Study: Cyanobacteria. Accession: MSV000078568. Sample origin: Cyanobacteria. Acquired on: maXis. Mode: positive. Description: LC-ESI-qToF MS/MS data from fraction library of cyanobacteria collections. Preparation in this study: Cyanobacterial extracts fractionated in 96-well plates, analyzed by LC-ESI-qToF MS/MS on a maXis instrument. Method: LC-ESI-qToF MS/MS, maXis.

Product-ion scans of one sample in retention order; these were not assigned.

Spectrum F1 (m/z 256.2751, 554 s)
peakList = [
    (109.102, 64),
    (109.126, 73),
    (118.965, 66),
    (144.137, 64),
    (154.153, 100),
    (198.117, 60),
    (213.233, 56),
    (215.053, 69),
    (217.864, 60),
    (239.253, 64),
    (250.934, 69)
]

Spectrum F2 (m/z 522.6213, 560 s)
peakList = [
    (184.883, 62),
    (268.300, 35),
    (270.318, 44),
    (288.916, 31),
    (317.930, 29),
    (320.857, 33),
    (321.163, 42),
    (333.224, 33),
    (337.864, 35),
    (413.279, 29),
    (456.276, 30),
    (519.367, 100),
    (520.371, 49),
    (520.576, 40)
]

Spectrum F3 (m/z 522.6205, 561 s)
peakList = [
    (270.313, 35),
    (314.176, 31),
    (318.906, 32),
    (321.162, 45),
    (386.288, 27),
    (468.892, 34),
    (477.824, 26),
    (485.304, 26),
    (507.478, 26),
    (515.837, 33),
    (519.363, 100),
    (520.360, 46),
    (520.511, 28),
    (520.582, 33)
]

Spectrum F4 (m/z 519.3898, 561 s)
peakList = [
    (151.071, 38),
    (177.106, 43),
    (242.251, 45),
    (245.146, 41),
    (270.315, 70),
    (271.333, 45),
    (298.299, 39),
    (315.228, 41),
    (317.210, 40),
    (321.166, 86),
    (485.304, 50),
    (514.549, 37),
    (517.218, 63),
    (517.362, 100)
]

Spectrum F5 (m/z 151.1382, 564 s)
peakList = [
    (49.949, 17),
    (105.051, 15),
    (133.084, 15),
    (134.094, 43),
    (135.104, 100),
    (135.142, 14),
    (136.108, 13)
]

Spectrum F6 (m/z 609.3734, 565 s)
peakList = [
    (132.988, 38),
    (174.097, 45),
    (175.101, 37),
    (177.087, 37),
    (226.948, 42),
    (265.968, 35),
    (290.857, 34),
    (404.941, 34),
    (521.296, 34),
    (522.304, 67),
    (523.301, 55),
    (581.314, 100),
    (582.324, 50),
    (606.403, 50)
]

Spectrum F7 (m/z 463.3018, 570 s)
peakList = [
    (158.962, 100),
    (163.877, 51),
    (215.253, 51),
    (226.949, 69),
    (240.265, 51),
    (242.287, 83),
    (265.149, 69),
    (293.140, 65),
    (301.167, 56),
    (338.180, 67),
    (362.926, 63),
    (393.194, 67),
    (422.813, 53),
    (447.323, 67)
]

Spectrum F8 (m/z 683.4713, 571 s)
peakList = [
    (128.954, 100),
    (158.968, 87),
    (263.829, 87),
    (305.005, 66),
    (320.893, 66),
    (324.149, 77),
    (325.059, 70),
    (359.360, 80),
    (362.918, 66),
    (381.287, 70),
    (411.308, 75),
    (469.941, 75),
    (550.850, 68),
    (614.321, 80)
]

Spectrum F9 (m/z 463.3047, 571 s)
peakList = [
    (226.948, 65),
    (242.281, 52),
    (340.152, 47),
    (352.807, 49),
    (393.216, 100),
    (404.989, 48),
    (420.255, 56),
    (429.776, 68),
    (431.387, 60),
    (460.657, 48),
    (460.789, 46)
]

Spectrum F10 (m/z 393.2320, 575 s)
peakList = [
    (92.080, 37),
    (195.113, 46),
    (217.161, 42),
    (251.178, 76),
    (269.185, 42),
    (283.246, 45),
    (344.798, 41),
    (354.300, 100),
    (362.186, 35),
    (369.012, 44),
    (375.142, 43),
    (377.332, 40),
    (391.187, 67),
    (391.336, 38)
]

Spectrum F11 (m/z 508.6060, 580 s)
peakList = [
    (101.007, 62),
    (132.989, 55),
    (256.256, 100),
    (279.152, 59),
    (329.148, 72),
    (351.847, 55),
    (371.213, 57),
    (372.157, 63),
    (375.196, 55),
    (396.817, 54),
    (397.194, 57),
    (449.290, 55),
    (466.857, 62),
    (480.538, 57)
]

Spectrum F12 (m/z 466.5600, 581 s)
peakList = [
    (129.991, 48),
    (158.965, 47),
    (242.281, 100),
    (265.963, 56),
    (276.164, 44),
    (341.125, 44),
    (403.169, 46),
    (408.323, 63),
    (424.323, 47),
    (434.263, 45),
    (463.264, 94),
    (463.775, 84),
    (464.308, 72),
    (464.791, 47)
]

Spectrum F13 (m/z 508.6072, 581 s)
peakList = [
    (109.097, 69),
    (213.107, 71),
    (256.301, 94),
    (304.918, 72),
    (309.900, 74),
    (319.679, 86),
    (335.138, 91),
    (340.346, 71),
    (345.079, 72),
    (437.373, 86),
    (438.351, 68),
    (439.175, 98),
    (442.320, 82),
    (471.105, 100)
]

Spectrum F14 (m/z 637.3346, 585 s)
peakList = [
    (158.963, 27),
    (226.949, 54),
    (362.926, 100),
    (430.925, 60),
    (477.213, 31),
    (487.245, 31),
    (502.235, 23),
    (515.241, 26),
    (549.284, 61),
    (559.266, 75),
    (561.265, 24),
    (569.310, 26),
    (619.286, 32),
    (634.498, 30)
]

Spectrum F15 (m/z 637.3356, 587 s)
peakList = [
    (158.960, 47),
    (226.951, 90),
    (362.930, 58),
    (473.231, 39),
    (475.211, 37),
    (504.245, 42),
    (531.253, 38),
    (549.287, 38),
    (551.294, 37),
    (559.270, 89),
    (560.269, 81),
    (569.318, 36),
    (587.264, 100),
    (634.458, 36)
]

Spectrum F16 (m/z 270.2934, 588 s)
peakList = [
    (111.116, 48),
    (160.128, 100),
    (182.954, 49),
    (187.986, 48),
    (189.999, 56),
    (221.025, 58),
    (241.182, 51)
]

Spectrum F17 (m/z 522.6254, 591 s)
peakList = [
    (184.886, 70),
    (270.320, 78),
    (306.017, 54),
    (320.866, 48),
    (386.923, 43),
    (388.849, 52),
    (421.215, 47),
    (458.943, 47),
    (465.062, 45),
    (476.173, 46),
    (485.296, 50),
    (486.300, 43),
    (520.334, 68),
    (520.586, 100)
]

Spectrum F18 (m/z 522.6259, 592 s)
peakList = [
    (127.150, 35),
    (226.956, 56),
    (251.207, 31),
    (252.882, 37),
    (270.311, 100),
    (271.315, 29),
    (276.151, 37),
    (287.131, 30),
    (385.886, 28),
    (388.857, 49),
    (452.760, 37),
    (493.855, 30),
    (519.827, 29),
    (520.577, 72)
]

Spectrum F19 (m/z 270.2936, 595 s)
peakList = [
    (109.092, 84),
    (135.005, 82),
    (146.068, 100),
    (149.129, 88),
    (156.994, 96),
    (233.220, 96),
    (259.080, 70)
]

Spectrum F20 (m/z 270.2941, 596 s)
peakList = [
    (123.115, 58),
    (135.000, 100),
    (163.131, 73),
    (203.805, 68),
    (211.168, 72),
    (212.213, 70),
    (227.089, 62),
    (240.725, 75),
    (244.873, 75),
    (252.075, 58)
]

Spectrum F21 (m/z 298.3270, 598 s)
peakList = [
    (123.117, 82),
    (128.022, 88),
    (161.026, 71),
    (184.889, 82),
    (193.175, 84),
    (197.975, 84),
    (206.999, 88),
    (214.212, 92),
    (231.092, 100),
    (234.901, 84),
    (242.965, 74),
    (256.253, 69),
    (296.211, 74),
    (296.265, 76)
]

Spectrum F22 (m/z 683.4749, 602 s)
peakList = [
    (173.070, 53),
    (203.100, 50),
    (226.950, 100),
    (252.175, 88),
    (265.955, 50),
    (280.888, 72),
    (342.127, 59),
    (382.923, 51),
    (399.229, 59),
    (409.198, 62),
    (430.917, 46),
    (434.883, 46),
    (506.853, 46),
    (613.499, 55)
]

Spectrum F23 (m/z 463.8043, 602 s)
peakList = [
    (255.952, 41),
    (277.925, 46),
    (292.682, 49),
    (338.383, 44),
    (368.181, 43),
    (373.200, 57),
    (391.155, 94),
    (393.206, 100),
    (400.223, 66),
    (411.362, 48),
    (416.191, 46),
    (416.987, 52),
    (423.244, 47),
    (455.824, 66)
]

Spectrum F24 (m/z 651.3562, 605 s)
peakList = [
    (460.220, 33),
    (473.237, 24),
    (477.240, 30),
    (503.240, 20),
    (514.215, 21),
    (517.221, 22),
    (549.272, 35),
    (559.270, 100),
    (560.274, 90),
    (561.280, 22),
    (587.265, 46),
    (588.273, 31),
    (633.308, 22),
    (634.305, 28)
]

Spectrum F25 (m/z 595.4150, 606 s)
peakList = [
    (324.860, 36),
    (341.351, 37),
    (342.116, 40),
    (456.847, 56),
    (507.812, 40),
    (525.282, 100),
    (553.450, 35),
    (554.463, 44),
    (555.475, 41),
    (577.349, 37),
    (578.358, 38),
    (581.386, 39),
    (583.019, 43),
    (592.392, 56)
]

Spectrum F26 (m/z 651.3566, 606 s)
peakList = [
    (158.965, 15),
    (226.953, 21),
    (430.917, 12),
    (473.235, 17),
    (474.241, 14),
    (503.246, 18),
    (549.285, 23),
    (559.268, 100),
    (560.273, 47),
    (561.273, 26),
    (587.257, 42),
    (588.264, 14),
    (633.305, 27),
    (634.305, 22)
]

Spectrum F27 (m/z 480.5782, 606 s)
peakList = [
    (188.067, 51),
    (210.041, 50),
    (228.277, 55),
    (254.283, 49),
    (284.176, 49),
    (284.304, 55),
    (370.326, 100),
    (389.795, 50),
    (421.330, 56),
    (422.233, 48),
    (441.294, 51),
    (442.305, 49),
    (463.554, 88),
    (477.061, 56)
]

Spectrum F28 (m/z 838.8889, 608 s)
peakList = [
    (163.151, 13),
    (226.953, 100),
    (289.102, 16),
    (336.925, 15),
    (362.927, 16),
    (373.935, 15),
    (375.865, 13),
    (430.914, 24),
    (498.918, 16),
    (537.904, 16),
    (566.893, 28),
    (634.879, 32),
    (702.869, 20),
    (770.848, 13)
]

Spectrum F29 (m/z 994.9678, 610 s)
peakList = [
    (238.915, 6),
    (371.212, 6),
    (430.905, 8),
    (460.740, 8),
    (494.556, 10),
    (520.575, 13),
    (522.596, 100),
    (523.597, 54),
    (523.688, 9),
    (524.844, 7),
    (563.822, 7),
    (592.814, 7),
    (720.918, 7),
    (774.322, 7)
]

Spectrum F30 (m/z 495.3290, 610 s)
peakList = [
    (158.976, 25),
    (226.951, 100),
    (242.283, 30),
    (254.281, 26),
    (270.320, 28),
    (418.871, 26),
    (426.123, 24),
    (463.795, 27),
    (464.163, 30),
    (466.864, 24),
    (492.296, 41),
    (492.562, 47),
    (493.222, 26),
    (493.298, 26)
]

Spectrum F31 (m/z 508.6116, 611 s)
peakList = [
    (122.096, 97),
    (158.965, 100),
    (226.950, 85),
    (252.890, 80),
    (259.117, 77),
    (272.804, 69),
    (306.888, 98),
    (373.720, 77),
    (421.212, 69),
    (483.354, 74),
    (492.552, 88),
    (505.323, 82),
    (505.384, 72),
    (506.079, 75)
]

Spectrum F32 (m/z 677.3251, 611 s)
peakList = [
    (203.114, 22),
    (226.950, 16),
    (408.153, 28),
    (444.131, 13),
    (505.242, 100),
    (506.245, 36),
    (507.240, 27),
    (541.216, 47),
    (542.219, 31),
    (543.219, 28),
    (577.198, 37),
    (579.186, 38),
    (613.301, 26),
    (641.308, 12)
]

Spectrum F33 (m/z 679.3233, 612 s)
peakList = [
    (203.116, 33),
    (505.243, 38),
    (506.247, 16),
    (507.241, 20),
    (541.220, 32),
    (543.217, 24),
    (544.217, 10),
    (545.219, 10),
    (577.198, 24),
    (578.202, 10),
    (579.194, 28),
    (580.196, 9),
    (615.302, 13),
    (677.288, 100)
]

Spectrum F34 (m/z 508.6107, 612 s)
peakList = [
    (95.087, 55),
    (142.079, 49),
    (184.888, 72),
    (226.955, 100),
    (256.301, 79),
    (257.301, 45),
    (287.147, 48),
    (288.839, 49),
    (306.893, 77),
    (435.661, 48),
    (436.247, 46),
    (467.794, 46),
    (472.116, 45),
    (486.356, 55)
]

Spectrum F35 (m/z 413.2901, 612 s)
peakList = [
    (109.102, 55),
    (219.215, 61),
    (231.082, 72),
    (239.094, 55),
    (271.209, 65),
    (271.232, 60),
    (349.185, 59),
    (361.194, 55),
    (371.235, 55),
    (374.163, 57),
    (395.372, 63),
    (410.480, 100),
    (411.238, 64),
    (411.482, 63)
]

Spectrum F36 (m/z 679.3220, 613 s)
peakList = [
    (203.114, 18),
    (336.928, 9),
    (408.153, 14),
    (505.241, 47),
    (506.247, 14),
    (507.241, 10),
    (508.244, 12),
    (541.218, 22),
    (543.220, 18),
    (577.195, 21),
    (578.197, 15),
    (579.194, 40),
    (581.187, 9),
    (677.282, 100)
]

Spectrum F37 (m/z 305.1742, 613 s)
peakList = [
    (235.077, 74),
    (274.134, 100),
    (303.103, 86),
    (303.152, 74)
]

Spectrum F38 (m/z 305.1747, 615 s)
peakList = [
    (105.997, 51),
    (131.007, 62),
    (138.048, 47),
    (267.165, 40),
    (302.168, 48),
    (303.108, 100),
    (303.162, 42),
    (303.207, 40)
]

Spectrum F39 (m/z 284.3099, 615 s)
peakList = [
    (133.099, 77),
    (201.036, 69),
    (219.047, 88),
    (220.874, 77),
    (227.185, 100),
    (246.017, 79),
    (247.170, 92),
    (252.267, 73),
    (262.073, 90),
    (268.291, 88)
]

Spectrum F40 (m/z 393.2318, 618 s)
peakList = [
    (149.019, 41),
    (172.979, 37),
    (174.124, 29),
    (218.915, 33),
    (226.954, 31),
    (249.164, 38),
    (275.067, 32),
    (312.135, 32),
    (350.959, 37),
    (391.165, 29),
    (391.200, 100),
    (391.334, 33)
]

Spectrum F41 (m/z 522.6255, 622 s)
peakList = [
    (170.201, 22),
    (184.887, 38),
    (226.951, 38),
    (270.311, 39),
    (282.316, 32),
    (313.237, 26),
    (320.871, 30),
    (321.869, 26),
    (388.853, 46),
    (410.845, 24),
    (426.240, 27),
    (456.845, 25),
    (490.306, 23),
    (520.582, 100)
]

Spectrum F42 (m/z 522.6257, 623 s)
peakList = [
    (184.886, 56),
    (270.316, 61),
    (271.324, 27),
    (320.862, 36),
    (337.200, 26),
    (419.324, 46),
    (420.328, 25),
    (480.918, 28),
    (490.320, 39),
    (491.393, 44),
    (506.516, 34),
    (511.238, 26),
    (519.836, 32),
    (520.581, 100)
]

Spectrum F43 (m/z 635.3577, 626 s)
peakList = [
    (226.952, 16),
    (362.927, 15),
    (430.915, 9),
    (447.215, 8),
    (460.223, 9),
    (461.232, 16),
    (473.230, 7),
    (533.255, 15),
    (535.269, 8),
    (561.285, 100),
    (562.290, 47),
    (563.302, 31),
    (564.306, 16),
    (607.295, 8)
]

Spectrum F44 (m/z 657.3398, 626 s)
peakList = [
    (135.005, 19),
    (226.952, 22),
    (252.877, 46),
    (257.104, 22),
    (269.950, 19),
    (388.852, 24),
    (429.171, 18),
    (469.194, 20),
    (539.242, 100),
    (611.253, 20),
    (613.424, 20),
    (614.953, 20),
    (654.436, 30),
    (654.828, 22)
]

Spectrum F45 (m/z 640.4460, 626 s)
peakList = [
    (226.954, 22),
    (430.941, 18),
    (437.867, 16),
    (521.253, 24),
    (553.294, 21),
    (562.287, 29),
    (563.287, 63),
    (564.300, 28),
    (569.312, 22),
    (590.320, 14),
    (636.323, 23),
    (637.331, 100),
    (638.345, 38),
    (638.408, 17)
]

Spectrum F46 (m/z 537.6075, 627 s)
peakList = [
    (108.083, 43),
    (158.961, 56),
    (252.904, 34),
    (254.282, 39),
    (265.964, 76),
    (268.961, 34),
    (284.292, 35),
    (336.923, 40),
    (468.782, 36),
    (471.232, 35),
    (534.930, 37),
    (535.266, 45),
    (535.328, 100),
    (537.609, 75)
]

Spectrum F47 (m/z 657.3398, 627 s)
peakList = [
    (162.936, 60),
    (184.893, 71),
    (197.083, 60),
    (252.876, 91),
    (416.767, 59),
    (469.193, 76),
    (524.839, 62),
    (539.245, 71),
    (560.118, 91),
    (584.138, 64),
    (585.294, 100),
    (634.052, 62),
    (654.411, 74),
    (655.375, 74)
]

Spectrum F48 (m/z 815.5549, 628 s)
peakList = [
    (175.132, 36),
    (226.956, 100),
    (227.954, 34),
    (302.702, 37),
    (325.153, 39),
    (331.242, 37),
    (345.224, 45),
    (362.926, 39),
    (379.239, 39),
    (416.885, 34),
    (525.354, 34),
    (599.400, 34),
    (712.946, 44),
    (811.569, 46)
]

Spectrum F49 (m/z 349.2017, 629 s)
peakList = [
    (160.134, 100),
    (271.070, 75),
    (282.969, 90),
    (347.131, 78),
    (347.139, 75),
    (347.157, 78),
    (347.165, 96)
]

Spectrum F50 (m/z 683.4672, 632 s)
peakList = [
    (129.987, 50),
    (158.965, 47),
    (177.113, 45),
    (226.950, 100),
    (244.062, 41),
    (320.855, 59),
    (335.096, 49),
    (375.086, 44),
    (430.924, 42),
    (454.851, 47),
    (503.338, 44),
    (590.829, 44),
    (613.346, 86),
    (650.910, 56)
]

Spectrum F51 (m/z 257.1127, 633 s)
peakList = [
    (200.033, 75),
    (239.145, 43),
    (255.076, 60),
    (255.162, 100)
]

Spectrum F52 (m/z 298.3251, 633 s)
peakList = [
    (129.987, 35),
    (133.091, 45),
    (159.978, 54),
    (165.064, 36),
    (184.889, 100),
    (235.946, 41),
    (245.229, 39),
    (247.034, 36),
    (251.145, 44),
    (258.277, 47),
    (283.193, 48),
    (296.075, 35),
    (296.167, 36),
    (296.205, 35)
]

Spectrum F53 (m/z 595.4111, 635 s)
peakList = [
    (188.022, 45),
    (226.950, 100),
    (243.116, 39),
    (288.938, 45),
    (308.924, 45),
    (320.857, 48),
    (362.931, 66),
    (485.367, 40),
    (494.577, 39),
    (525.289, 54),
    (526.286, 49),
    (553.448, 64),
    (593.341, 45),
    (593.415, 41)
]

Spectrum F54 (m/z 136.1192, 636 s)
peakList = [
    (106.065, 26),
    (107.072, 78),
    (108.074, 43),
    (121.088, 100),
    (122.087, 23)
]

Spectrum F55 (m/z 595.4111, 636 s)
peakList = [
    (189.087, 50),
    (226.952, 100),
    (243.954, 49),
    (306.896, 50),
    (325.053, 57),
    (348.030, 62),
    (362.931, 65),
    (367.196, 51),
    (478.192, 50),
    (525.297, 98),
    (526.284, 72),
    (593.287, 51),
    (593.361, 62),
    (593.431, 68)
]

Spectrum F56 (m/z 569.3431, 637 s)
peakList = [
    (158.967, 55),
    (159.978, 34),
    (162.061, 26),
    (184.885, 23),
    (226.952, 57),
    (294.936, 30),
    (305.148, 24),
    (362.924, 100),
    (403.026, 24),
    (430.912, 31),
    (538.321, 32),
    (566.315, 57),
    (566.598, 25),
    (567.322, 23)
]

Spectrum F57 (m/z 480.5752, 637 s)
peakList = [
    (128.957, 22),
    (149.025, 17),
    (188.107, 16),
    (228.272, 22),
    (242.281, 34),
    (259.289, 16),
    (276.165, 18),
    (291.121, 16),
    (441.299, 100),
    (442.222, 17),
    (442.301, 27),
    (443.296, 16),
    (448.420, 16),
    (477.774, 17)
]

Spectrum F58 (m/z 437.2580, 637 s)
peakList = [
    (181.062, 40),
    (184.893, 36),
    (244.224, 36),
    (252.875, 83),
    (320.860, 100),
    (321.861, 48),
    (322.858, 36),
    (371.155, 47),
    (376.278, 45),
    (384.017, 41),
    (404.250, 38),
    (435.218, 54),
    (435.299, 50),
    (435.353, 38)
]

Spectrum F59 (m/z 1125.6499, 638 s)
peakList = [
    (226.947, 15),
    (352.928, 7),
    (430.919, 8),
    (563.304, 100),
    (564.307, 43),
    (565.305, 13),
    (566.898, 7),
    (635.329, 11),
    (855.796, 6),
    (991.799, 9),
    (1026.314, 7),
    (1062.297, 7),
    (1062.343, 6),
    (1067.759, 6)
]

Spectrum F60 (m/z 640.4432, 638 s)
peakList = [
    (108.081, 73),
    (180.990, 70),
    (189.088, 69),
    (226.949, 100),
    (414.026, 83),
    (446.870, 77),
    (447.918, 66),
    (554.297, 94),
    (555.303, 83),
    (607.398, 75),
    (637.325, 80),
    (637.457, 77),
    (638.610, 79),
    (638.919, 72)
]
